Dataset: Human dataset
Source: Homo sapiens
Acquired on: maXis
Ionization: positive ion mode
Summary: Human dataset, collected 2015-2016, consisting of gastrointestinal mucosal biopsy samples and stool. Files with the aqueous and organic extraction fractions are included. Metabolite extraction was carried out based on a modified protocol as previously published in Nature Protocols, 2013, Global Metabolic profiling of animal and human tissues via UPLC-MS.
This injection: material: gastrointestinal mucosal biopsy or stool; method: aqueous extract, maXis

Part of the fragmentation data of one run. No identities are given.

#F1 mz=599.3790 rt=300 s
102.0668 20
113.0589 6
124.0801 11
131.0702 7
133.0856 100
134.0895 7
144.0760 64
146.0929 9
155.0984 13
166.0902 38
175.0958 10
177.1110 86
188.1022 22
199.0924 4
199.1245 7
210.1147 6
221.1380 26
232.1307 4
265.1633 10
283.1740 4
287.1435 8
309.1880 6
353.2119 5
419.2245 4
523.2703 4
525.2877 5
567.3011 7
595.3215 4

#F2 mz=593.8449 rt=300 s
102.0670 13
124.0798 11
131.0679 5
133.0856 100
134.0883 16
144.0762 39
146.0920 8
155.0993 12
166.0898 26
168.1066 7
175.0974 5
177.1118 76
178.1145 10
188.1028 18
199.0930 4
210.1178 5
221.1387 19
239.1505 5
265.1659 6
287.1468 6
331.1721 4
347.1673 4
391.1945 5
393.2076 4
419.2267 4
507.2741 6
551.3059 4
567.2961 5

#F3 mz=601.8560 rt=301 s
102.0667 14
124.0789 11
129.1034 5
130.0444 6
133.0852 100
134.0883 11
144.0765 59
155.0783 6
155.0983 17
159.0954 6
166.0887 26
175.0935 9
177.1119 68
178.1122 5
188.1015 18
210.1143 10
221.1383 15
240.1144 6
265.1568 6
391.1893 6
438.2438 6
479.2419 7
569.3129 6

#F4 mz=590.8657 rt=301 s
102.0675 8
124.0817 12
125.0803 5
133.0852 100
134.0876 6
144.0757 12
146.0916 11
155.0982 14
156.0974 4
166.0875 25
168.1069 5
177.0521 5
177.1124 39
178.1140 6
185.1272 5
188.1002 5
199.0907 6
221.1392 20
256.1656 4
265.1652 10
287.1482 6
371.2397 6
375.1957 5
448.0539 4
479.2569 5
490.1837 6
507.2690 5
541.8044 4

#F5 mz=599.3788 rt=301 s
102.0679 32
111.0731 10
124.0800 16
133.0863 100
134.0868 22
141.1007 15
144.0759 68
146.0955 10
155.0962 49
166.0911 58
175.0972 16
177.1105 94
188.1019 16
199.1242 10
210.1170 13
221.1355 35
221.9235 10
243.1519 10
254.1462 10
283.1717 16
313.1471 10
351.6807 11
381.1557 10
415.2484 13
441.2218 12
523.2693 13
558.0060 12
565.7953 12

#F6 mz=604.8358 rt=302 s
69.9264 4
102.0677 21
111.0705 11
115.0756 5
124.0785 25
129.1013 6
132.0788 4
133.0852 100
134.0885 8
136.0612 6
144.0751 5
146.0950 18
146.1219 4
155.0975 32
159.1006 4
161.1125 5
164.1151 4
166.0868 6
168.1043 15
175.0932 5
177.1105 51
178.1173 4
199.1221 7
221.1348 19
229.1173 4
240.1296 4
568.2946 5
604.8353 28

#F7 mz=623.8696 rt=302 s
133.0854 9
144.0764 5
166.0898 3
177.1110 6
455.9861 4
477.9883 5
540.0055 12
558.0159 4
622.0292 100

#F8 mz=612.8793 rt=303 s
102.0674 15
111.0712 5
113.0593 3
117.0905 3
122.0637 5
124.0795 12
129.1016 4
131.0698 7
133.0856 100
134.0882 9
144.0766 24
146.0931 10
155.0991 16
166.0899 17
168.1052 4
175.0959 8
177.1118 62
178.1134 6
188.1020 5
199.0938 4
199.1245 4
221.1376 18
265.1638 6
283.1748 4
287.1450 3
309.1872 4
419.2227 4
507.2789 3

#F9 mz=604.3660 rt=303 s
102.0674 41
111.0721 3
113.0581 4
117.0904 4
124.0806 32
131.0708 3
133.0853 100
134.0886 8
146.0942 25
155.0987 15
159.1012 4
175.0970 6
177.1110 38
178.1146 7
199.1245 6
221.1378 6

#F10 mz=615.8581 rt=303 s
102.0668 15
124.0794 13
131.0697 7
133.0856 100
134.0888 8
144.0761 38
146.0931 9
155.0990 7
166.0908 21
168.1034 3
175.0958 7
177.1110 61
178.1147 7
188.1042 10
199.0956 4
210.1158 7
221.1381 22
222.1416 3
265.1647 6
283.1725 4
309.1903 5
375.1991 3
435.2155 4
437.2302 3
613.3400 4

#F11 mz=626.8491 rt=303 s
122.0633 2
133.0857 19
134.0885 3
144.0762 15
166.0891 7
175.0946 2
177.1109 10
188.1029 5
210.1155 3
221.1385 3
232.1270 2
287.1453 2
331.1707 2
437.2350 2
479.2466 2
481.2573 2
523.2675 2
567.2955 2
569.3104 2
623.0278 2
623.3389 4
623.8376 3
624.0299 12
624.3435 2
624.8408 2
625.0316 3
626.8484 100

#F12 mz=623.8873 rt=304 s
476.0062 3
478.0016 4
540.0201 12
558.0316 4
622.0471 100

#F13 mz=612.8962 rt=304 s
102.0704 26
111.0779 7
122.0681 6
124.0858 16
129.1021 11
131.0764 9
133.0892 100
134.0948 16
136.0626 7
144.0790 10
146.0987 11
155.1021 26
157.0919 8
175.0997 12
177.1161 66
178.1234 12
188.1064 15
210.1289 9
221.1426 26
243.1313 11
255.0130 6
256.0871 6
265.1719 13
283.1822 8
349.1530 6
375.2097 7
435.2340 8
569.3179 8

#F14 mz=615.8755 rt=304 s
102.0680 25
110.0729 15
113.0639 16
122.0704 12
124.0868 19
131.0797 10
133.0888 100
134.0933 24
144.0802 63
146.0978 28
153.0866 10
154.8749 13
155.1033 36
166.0923 15
168.1079 11
171.0805 11
177.1175 93
178.1194 19
188.1095 16
199.1114 12
210.1185 10
221.1444 25
363.1524 10
393.2227 10
482.2905 10
540.2770 10
558.0254 12

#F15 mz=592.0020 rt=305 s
102.0605 20
117.0639 18
120.0842 18
129.1052 100
130.1045 28
147.1146 19
155.0860 33
199.1121 73
209.0985 23
213.0900 26
214.0937 17
224.1088 28
227.1082 78
231.1048 26
242.1196 45
277.1600 17
294.1880 28
309.2021 24
316.1222 17
319.2001 19
327.2128 62
337.1980 22
355.2062 36
413.1789 21
435.1801 21
483.3076 20
484.2438 18
560.2465 39

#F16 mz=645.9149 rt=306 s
102.0723 11
117.0965 4
124.0865 9
131.0762 8
133.0922 100
134.0957 5
144.0837 56
146.0992 5
155.1056 10
166.0975 47
175.1035 6
177.1202 80
178.1239 6
188.1107 22
199.1337 5
210.1253 8
221.1491 30
222.1496 4
232.1406 5
265.1778 6
331.1877 5
567.3253 5
613.3660 4

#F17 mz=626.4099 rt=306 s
102.0723 41
111.0786 7
117.0961 8
124.0864 27
131.0763 6
133.0925 100
134.0957 7
146.1007 16
155.1061 21
168.1144 4
175.1044 7
177.1206 45
178.1253 4
221.1490 5
457.0101 3
541.0323 7
622.0557 4
623.0612 54
624.0623 16

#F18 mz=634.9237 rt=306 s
102.0721 22
111.0779 4
124.0870 11
131.0748 6
133.0921 100
134.0961 10
144.0832 24
146.1003 10
155.1060 22
166.0977 15
168.1154 4
175.1047 7
177.1206 61
178.1236 7
188.1118 7
199.1333 7
210.1258 6
219.1340 4
221.1491 24
265.1776 7
523.2950 4

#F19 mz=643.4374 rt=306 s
102.0720 9
117.0969 6
124.0866 13
129.1095 4
131.0765 6
133.0921 100
134.0964 6
144.0836 54
146.0992 9
155.1060 11
166.0972 36
175.1028 6
177.1204 66
178.1253 10
188.1117 21
199.1338 7
210.1250 11
221.1486 22
232.1424 6
243.1307 4
243.1633 6
265.1771 7
283.1905 5
309.2062 8
375.2157 4
481.2867 4
507.2956 6
523.2971 4

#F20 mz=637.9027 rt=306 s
102.0729 13
111.0808 5
117.0962 6
122.0680 4
124.0863 19
131.0768 6
133.0926 100
134.0970 15
144.0838 43
146.1026 11
155.1049 12
166.0970 31
168.1140 8
175.1035 9
177.1200 73
178.1255 8
188.1133 13
199.1030 4
199.1325 7
210.1241 4
221.1493 26
265.1786 8
283.1859 4
309.2051 5
375.2187 4
437.2536 5
507.2997 4
569.3396 4

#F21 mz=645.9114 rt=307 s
102.0709 10
113.0634 9
122.0672 6
124.0856 14
129.1068 6
131.0766 6
133.0918 100
134.0953 8
144.0827 60
146.0991 6
155.1062 20
166.0969 33
168.1135 6
175.1045 11
177.1192 77
178.1221 14
188.1113 14
199.1315 6
210.1255 15
213.0977 6
221.1485 25
232.1393 11
243.1307 6
287.1611 7
331.1844 7
353.2288 7
391.2053 6
644.0432 8

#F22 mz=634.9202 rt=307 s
87.0482 6
102.0721 16
117.0961 9
120.0883 8
124.0836 12
131.0762 6
133.0910 100
134.0966 6
144.0824 16
146.0990 11
155.1057 15
156.1093 6
166.0986 30
168.1114 6
177.1195 57
178.1194 13
179.1398 6
188.1083 6
195.1297 9
217.1122 6
221.1473 20
243.1622 6
326.2434 6
419.2484 7
456.2867 7
479.2692 9
479.7999 6
611.3488 7

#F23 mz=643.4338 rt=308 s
46.0204 8
89.0680 8
102.0706 16
120.0857 9
129.1090 14
133.0918 80
134.0923 11
144.0824 64
155.1044 33
166.0958 20
177.1193 100
178.1243 8
188.1078 25
199.1290 18
210.1308 7
221.1481 19
227.1114 10
265.1736 13
287.1543 8
349.1994 8
353.2301 7
458.5314 7
481.2854 8
525.3037 10
602.0527 17
603.0546 8
625.8869 7
641.3832 11

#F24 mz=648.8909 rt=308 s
102.0717 35
111.0764 3
115.0799 3
117.0949 4
124.0855 23
131.0753 4
133.0914 100
134.0945 7
146.0992 17
155.1053 22
168.1137 6
175.1034 14
177.1193 47
178.1241 4
199.1345 8
221.1471 11
648.8870 9

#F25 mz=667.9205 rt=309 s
102.0717 7
117.0949 5
122.0697 6
124.0838 8
131.0738 6
133.0905 100
134.0929 9
144.0816 62
146.0996 5
155.1042 5
166.0952 39
175.1023 6
177.1179 81
178.1218 6
188.1095 20
199.1304 6
210.1239 9
221.1452 30
232.1357 8
265.1745 5
287.1558 5
309.2008 6
435.2315 5
567.3140 4
611.3416 4
622.0518 11
657.3925 4

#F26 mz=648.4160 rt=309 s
102.0708 42
111.0765 7
117.0943 6
124.0845 29
131.0728 8
133.0906 100
134.0949 11
142.0945 4
146.0988 26
155.1041 21
159.1069 3
168.1133 5
175.1017 7
177.1184 63
178.1226 5
199.1311 11
221.1432 8

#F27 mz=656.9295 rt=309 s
89.0617 4
102.0706 14
111.0758 4
124.0855 12
131.0751 7
133.0907 100
134.0933 6
144.0814 25
146.0979 8
155.1039 14
166.0966 12
175.1027 6
177.1176 63
178.1226 4
188.1101 9
210.1214 4
219.1298 3
221.1452 19
222.1465 4
243.1578 4
265.1744 5
283.1859 3
309.2049 3
613.3613 3

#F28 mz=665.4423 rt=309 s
102.0711 13
113.0636 6
124.0842 15
131.0734 6
133.0907 100
134.0930 8
135.1040 6
144.0813 55
146.0990 9
155.1044 17
166.0958 37
175.1037 5
177.1175 73
188.1077 15
199.1324 9
210.1236 8
221.1458 31
232.1375 8
254.1509 6
265.1729 10
287.1575 5
309.2038 6
331.1857 5
391.2064 5
419.2395 5
551.3244 6
622.0530 24
657.3956 7

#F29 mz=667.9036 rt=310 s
102.0682 21
111.0750 6
117.0903 8
122.0597 6
124.0801 12
129.1040 11
131.0728 8
133.0873 100
136.0762 4
144.0771 37
146.0950 17
155.0814 4
155.1002 16
164.1042 8
166.0903 37
175.0973 13
177.1147 53
178.1181 17
188.1029 14
210.1160 8
221.1401 20
232.1325 5
265.1668 5
309.1941 5
391.1992 9
481.2582 6
523.2761 5
622.0375 51

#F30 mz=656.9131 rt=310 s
101.0703 17
102.0708 14
111.0745 12
112.0803 12
124.0836 16
129.1026 25
133.0875 100
144.0774 40
155.1004 27
159.0906 15
166.0906 19
175.1006 20
177.1140 87
178.1140 23
188.1016 19
190.1229 11
199.0959 19
199.1296 21
210.1175 20
213.0835 15
219.1250 13
221.1416 49
221.1719 11
243.1545 16
309.1940 22
394.2287 12
587.9641 11
595.3278 13

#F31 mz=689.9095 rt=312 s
102.0670 7
113.0588 5
117.0911 7
124.0793 10
133.0856 100
134.0891 8
144.0767 56
155.0982 6
166.0891 34
175.0953 7
177.1120 78
178.1133 9
188.1025 25
199.1254 4
210.1160 17
221.1381 23
232.1284 7
243.1186 6
254.1429 4
265.1635 8
309.1872 5
331.1692 5
391.1892 5
481.2606 5
523.2719 5
613.3380 4
639.3537 4

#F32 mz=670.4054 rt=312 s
102.0670 41
111.0720 5
113.0590 6
117.0910 4
124.0799 24
131.0703 4
133.0854 100
134.0882 13
135.0982 5
146.0929 18
155.0980 19
159.1036 4
168.1063 5
175.0977 5
177.1118 40
221.1364 10
622.0267 8

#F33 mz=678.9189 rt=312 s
102.0679 14
113.0591 4
117.0899 5
124.0805 12
129.1003 5
131.0684 6
133.0853 100
134.0873 6
144.0765 25
146.0926 13
155.0978 15
159.1022 4
166.0901 9
175.0967 10
177.1113 68
178.1158 11
188.1026 10
199.1253 8
210.1150 4
219.1237 6
221.1371 25
238.1680 3
243.1488 4
265.1629 6
283.1775 3
326.2173 3
393.2065 3
481.2641 4

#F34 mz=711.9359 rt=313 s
102.0692 6
117.0923 5
120.0816 6
124.0826 10
131.0730 7
133.0883 100
134.0907 11
144.0793 66
146.0955 8
155.1019 12
166.0928 66
175.0993 10
177.1152 85
178.1184 7
188.1061 42
199.1289 7
210.1187 21
221.1423 25
232.1327 12
254.1477 8
265.1693 9
283.1791 5
309.1958 6
331.1785 5
595.3406 5
613.3474 8
657.3789 5

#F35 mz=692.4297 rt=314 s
102.0693 26
111.0738 6
113.0622 3
124.0829 23
131.0734 5
133.0883 100
134.0911 8
146.0966 18
155.1012 22
168.1090 4
175.0992 7
177.1151 62
178.1205 6
199.1290 10
221.1422 8
265.1689 5

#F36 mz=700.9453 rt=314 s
102.0693 13
124.0823 13
131.0726 9
133.0881 100
134.0921 7
144.0789 28
146.0958 11
155.1013 20
166.0927 21
175.1007 8
177.1152 80
178.1194 5
188.1062 12
199.1286 11
210.1192 4
221.1420 20
243.1543 4
265.1688 9
309.1938 6
353.2258 4

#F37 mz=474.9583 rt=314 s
102.0687 27
124.0831 15
130.0509 9
131.0643 14
133.0882 100
137.0649 10
139.0556 14
144.0789 48
146.0958 26
152.0623 21
155.1016 9
166.0928 40
174.0755 23
177.1151 84
188.1060 9
196.0869 17
207.0561 13
218.1032 17
221.1403 24
233.0733 19
251.0831 12
277.0989 14
331.1782 9
349.1871 9
375.2068 9
393.2159 10
437.2449 12

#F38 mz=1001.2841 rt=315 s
104.0561 7
129.1067 33
136.0804 13
166.0912 8
169.1025 6
172.1212 30
212.1096 12
217.1442 100
218.1469 11
223.1150 6
226.1264 5
227.1110 8
230.1210 9
244.1372 6
245.1395 23
270.1536 7
297.2013 10
325.1973 8
541.2793 6
612.3182 8
618.3367 6
740.4177 9
979.0904 6
979.1824 7
979.2711 7
979.3616 8
979.4553 6
979.5494 7

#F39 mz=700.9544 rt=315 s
102.0710 18
113.0644 5
117.0934 9
122.0720 6
124.0835 16
129.1058 8
131.0740 9
133.0907 100
134.0943 6
144.0818 32
146.0997 8
155.1049 18
159.1065 6
166.0947 20
175.1007 10
177.1181 81
178.1190 7
187.1478 8
188.1102 12
199.1350 5
210.1248 9
221.1456 24
223.1598 10
239.1581 6
265.1705 5
309.1997 5
331.1820 5
611.3455 5

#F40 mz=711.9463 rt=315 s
102.0578 24
102.0718 22
110.0746 19
120.0844 33
124.0843 23
129.1061 99
133.0909 100
136.0784 53
144.0806 40
149.0799 28
155.1022 32
177.1180 77
186.1293 37
187.1494 45
188.1100 19
197.1337 19
209.0998 17
215.1459 23
221.1460 23
239.1575 23
240.1429 21
244.0975 20
251.1588 18
260.1150 59
300.1282 19
304.1260 18
373.1997 24
661.4243 19

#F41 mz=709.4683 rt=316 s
102.0718 36
117.0935 20
124.0833 25
129.1048 53
133.0913 82
134.0954 16
134.1221 16
136.0799 42
144.0812 79
146.0951 17
155.1028 40
166.0942 32
175.1021 20
177.1187 100
178.1231 15
187.1523 28
188.1071 26
201.0853 14
211.1247 14
221.1422 28
240.1374 23
309.2007 22
352.2185 14
356.1915 15
393.2187 15
552.3491 15
611.3515 16
700.4200 16

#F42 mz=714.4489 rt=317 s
102.0695 24
104.0553 9
110.0736 8
111.0745 8
120.0821 15
124.0827 42
129.1053 40
131.0722 11
133.0887 100
134.0923 10
136.0786 24
146.0978 21
149.0788 10
155.1023 25
175.1004 9
177.1165 40
186.1286 8
187.1482 15
195.1185 8
199.1297 17
201.1276 9
215.1447 11
221.1447 11
226.1268 8
244.0945 8
260.1126 29
300.1271 11
304.1217 8

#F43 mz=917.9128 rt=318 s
120.0829 7
129.1048 47
136.0780 25
155.0840 9
166.0890 11
169.0998 9
172.1182 39
199.1116 6
200.1425 7
212.1062 14
215.1431 7
217.1411 100
218.1434 10
223.1111 9
226.1222 10
227.1069 12
230.1180 10
245.1360 21
270.1495 8
297.1976 12
325.1928 11
371.1988 7
541.2703 7
612.3081 10
618.3271 10
618.8284 7
641.2619 8
740.4041 8

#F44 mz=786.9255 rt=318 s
101.0724 9
120.0830 25
129.1044 71
136.0780 57
155.0840 13
166.0886 30
169.0998 11
172.1175 47
193.0996 8
199.1107 8
200.1423 14
212.1065 24
215.1420 13
217.1405 100
218.1430 12
223.1116 19
226.1227 14
227.1064 18
230.1173 17
244.1341 11
245.1357 17
270.1488 9
297.1975 14
325.1920 12
343.2018 8
612.3091 9
618.3269 10
641.2628 13

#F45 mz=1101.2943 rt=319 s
129.1047 31
136.0775 10
166.0890 9
169.0995 6
172.1172 34
200.1429 7
212.1055 14
217.1405 100
218.1426 13
223.1118 7
226.1222 9
227.1061 10
230.1168 10
245.1353 26
270.1497 8
297.1966 16
324.1612 6
325.1930 10
329.1886 6
468.2512 5
505.2758 6
541.2706 6
597.2950 5
612.3074 9
618.3250 6
641.2606 6
740.4042 9
741.4135 5

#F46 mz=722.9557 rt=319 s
110.0701 28
120.0827 55
129.1037 100
133.0887 42
136.0768 61
155.0793 23
159.0971 25
166.0859 27
177.1187 47
183.1158 25
185.0938 22
197.1331 20
213.0950 26
240.1395 19
242.1154 22
245.0901 24
250.1223 21
251.1474 21
255.1501 24
266.1214 25
315.1752 22
339.1783 19
354.2358 19
428.1795 22
486.2453 22
558.2178 21
675.6622 19
708.9447 20

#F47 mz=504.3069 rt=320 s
102.0682 29
111.0732 6
124.0815 17
131.0687 7
133.0871 100
137.0643 8
139.0533 7
144.0788 33
146.0951 7
152.0596 6
155.1017 7
166.0914 22
168.1076 8
174.0757 17
177.1141 66
178.1170 7
188.1041 14
189.0457 6
196.0861 13
218.1025 8
221.1410 17
233.0722 11
391.1979 7
393.2170 6
435.2253 6
437.2425 7
479.2505 9

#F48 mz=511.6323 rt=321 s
102.0684 34
117.0930 6
124.0813 24
131.0703 4
133.0873 100
134.0913 5
144.0790 33
146.0957 29
155.1000 14
159.1029 4
166.0917 14
168.1086 7
175.0971 5
177.1140 63
178.1179 4
188.1037 6
199.1269 5
210.1199 4
221.1409 15
243.1229 4
309.1953 5
349.1877 6
391.1953 4
393.2141 12
437.2397 12
481.2674 8

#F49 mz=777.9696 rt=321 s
102.0676 7
113.0598 5
117.0929 7
124.0814 7
129.1038 8
131.0723 8
133.0871 100
134.0898 10
136.0783 5
144.0779 52
155.0999 8
166.0912 54
175.0972 8
177.1137 76
178.1173 7
188.1045 24
199.1253 8
210.1175 15
215.1413 5
219.1236 5
221.1403 26
232.1286 8
254.1447 5
260.1090 6
265.1658 10
309.1941 6
331.1775 5
655.3549 4

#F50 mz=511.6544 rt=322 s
102.0681 37
111.0734 3
117.0914 4
124.0815 29
131.0711 5
133.0871 100
134.0903 7
144.0779 18
146.0956 18
155.1002 7
166.0904 7
168.1102 6
175.0966 7
177.1139 53
178.1174 5
190.1213 4
199.0967 5
219.1243 3
221.1407 12
305.1560 4
349.1851 6
393.2125 8
419.2310 3
437.2383 9
481.2664 9

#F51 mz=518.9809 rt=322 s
102.0688 24
124.0810 16
131.0682 7
133.0872 100
134.0890 5
137.0643 8
139.0523 6
144.0781 44
146.0940 12
152.0605 8
155.0996 13
166.0911 29
174.0738 10
177.1135 67
178.1181 6
188.1043 15
196.0898 10
221.1401 19
243.1204 7
265.1687 7
287.1485 7
349.1836 6
393.2102 11
435.2225 6
437.2378 8
479.2465 6
481.2663 9
